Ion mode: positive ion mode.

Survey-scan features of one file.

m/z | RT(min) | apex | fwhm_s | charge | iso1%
683.589 | 17.20 | 3.6e1 | 4 | - | -
537.904 | 17.20 | 3.1e1 | 4 | - | -
339.344 | 17.20 | 2.5e1 | 4 | - | -
147.934 | 17.20 | 2.1e1 | 12 | - | -
485.490 | 17.20 | 1.7e1 | 4 | - | -
701.397 | 17.21 | 5.9e1 | 6 | - | -
598.607 | 17.21 | 5.0e1 | 6 | - | -
1348.878 | 17.21 | 4.7e1 | 4 | - | -
570.582 | 17.22 | 6.1e1 | 15 | - | -
753.422 | 17.22 | 5.9e1 | 8 | - | -
655.588 | 17.22 | 5.5e1 | 6 | - | -
688.455 | 17.22 | 4.6e1 | 6 | - | -
1084.775 | 17.22 | 3.7e1 | 6 | - | -
748.751 | 17.22 | 3.7e1 | 6 | - | -
673.878 | 17.22 | 3.4e1 | 16 | - | -
326.876 | 17.22 | 3.2e1 | 8 | - | -
730.700 | 17.22 | 5.9e1 | 10 | - | -
561.514 | 17.22 | 5.6e1 | 4 | - | -
681.482 | 17.22 | 5.4e1 | 4 | - | -
531.378 | 17.22 | 5.4e1 | 7 | - | -
696.650 | 17.22 | 5.3e1 | 4 | - | -
706.493 | 17.22 | 4.4e1 | 5 | - | -
634.864 | 17.23 | 6.2e1 | 4 | - | -
525.511 | 17.23 | 5.7e1 | 12 | - | -
683.615 | 17.23 | 4.5e1 | 7 | - | -
612.625 | 17.23 | 4.2e1 | 5 | - | -
541.546 | 17.23 | 3.6e1 | 4 | - | -
717.697 | 17.23 | 3.5e1 | 5 | - | -
778.523 | 17.23 | 3.5e1 | 4 | - | -
486.501 | 17.23 | 2.7e1 | 7 | - | -
427.290 | 17.23 | 2.1e1 | 4 | - | -
1006.744 | 17.23 | 1.8e1 | 9 | - | -
722.703 | 17.24 | 4.7e1 | 4 | - | -
691.680 | 17.24 | 4.4e1 | 4 | - | -
521.478 | 17.24 | 4.1e1 | 17 | - | -
530.829 | 17.24 | 3.2e1 | 4 | - | -
528.431 | 17.24 | 2.2e1 | 4 | - | -
447.895 | 17.24 | 2.0e1 | 4 | - | -
487.361 | 17.25 | 7.3e1 | 24 | - | -
615.546 | 17.25 | 7.1e1 | 28 | - | -
573.503 | 17.25 | 5.4e1 | 15 | - | -
527.531 | 17.25 | 3.4e1 | 9 | - | -
709.734 | 17.25 | 2.7e1 | 4 | - | -
341.260 | 17.25 | 2.1e1 | 4 | - | -
700.652 | 17.26 | 7.1e1 | 2 | - | -
549.504 | 17.26 | 6.5e1 | 10 | - | -
535.489 | 17.26 | 4.8e1 | 20 | - | -
146.981 | 17.26 | 4.6e1 | 20 | - | -
542.551 | 17.26 | 4.3e1 | 14 | - | -
726.656 | 17.26 | 4.1e1 | 8 | - | -
393.300 | 17.26 | 3.3e1 | 3 | - | -
519.463 | 17.26 | 3.2e1 | 4 | - | -
546.495 | 17.27 | 7.3e1 | 34 | - | -
555.560 | 17.27 | 5.7e1 | 30 | - | -
681.627 | 17.27 | 5.0e1 | 4 | - | -
391.283 | 17.27 | 2.1e1 | 4 | - | -
553.539 | 17.28 | 7.2e1 | 5 | - | -
671.618 | 17.28 | 6.5e1 | 4 | - | -
597.612 | 17.28 | 6.1e1 | 8 | - | -
441.301 | 17.28 | 5.6e1 | 9 | - | -
627.557 | 17.28 | 5.5e1 | 7 | - | -
838.822 | 17.28 | 4.5e1 | 14 | - | -
728.685 | 17.28 | 4.3e1 | 6 | - | -
484.481 | 17.28 | 4.2e1 | 12 | - | -
401.935 | 17.28 | 3.9e1 | 9 | - | -
684.200 | 17.28 | 3.0e1 | 6 | - | -
519.453 | 17.28 | 3.0e1 | 3 | - | -
464.414 | 17.28 | 2.4e1 | 7 | - | -
601.535 | 17.28 | 6.6e1 | 8 | - | -
532.468 | 17.28 | 6.3e1 | 9 | - | -
687.645 | 17.28 | 6.1e1 | 6 | - | -
641.557 | 17.28 | 5.3e1 | 5 | - | -
533.469 | 17.28 | 4.3e1 | 4 | - | -
515.533 | 17.28 | 1.4e1 | 3 | - | -
673.633 | 17.29 | 6.3e1 | 14 | - | -
716.677 | 17.29 | 6.2e1 | 4 | - | -
698.214 | 17.29 | 2.4e1 | 4 | - | -
651.531 | 17.29 | 2.1e1 | 5 | - | -
691.671 | 17.30 | 7.1e1 | 15 | - | -
541.537 | 17.30 | 4.7e1 | 3 | - | -
355.278 | 17.30 | 4.5e1 | 19 | - | -
754.716 | 17.30 | 3.9e1 | 4 | - | -
575.409 | 17.30 | 3.7e1 | 5 | - | -
526.421 | 17.30 | 3.6e1 | 6 | - | -
503.427 | 17.30 | 2.4e1 | 4 | - | -
685.195 | 17.30 | 2.2e1 | 8 | - | -
243.943 | 17.30 | 1.8e1 | 5 | - | -
497.476 | 17.31 | 3.9e1 | 7 | - | -
748.737 | 17.31 | 3.8e1 | 5 | - | -
782.750 | 17.31 | 2.2e1 | 4 | - | -
704.691 | 17.32 | 7.0e1 | 8 | - | -
572.505 | 17.32 | 6.4e1 | 33 | - | -
469.917 | 17.32 | 4.9e1 | 7 | - | -
558.500 | 17.32 | 4.9e1 | 5 | - | -
802.785 | 17.32 | 4.8e1 | 13 | - | -
506.457 | 17.32 | 4.3e1 | 7 | - | -
742.692 | 17.32 | 3.5e1 | 5 | - | -
641.565 | 17.33 | 5.2e1 | 5 | - | -
598.621 | 17.33 | 4.5e1 | 7 | - | -
654.573 | 17.33 | 4.2e1 | 3 | - | -
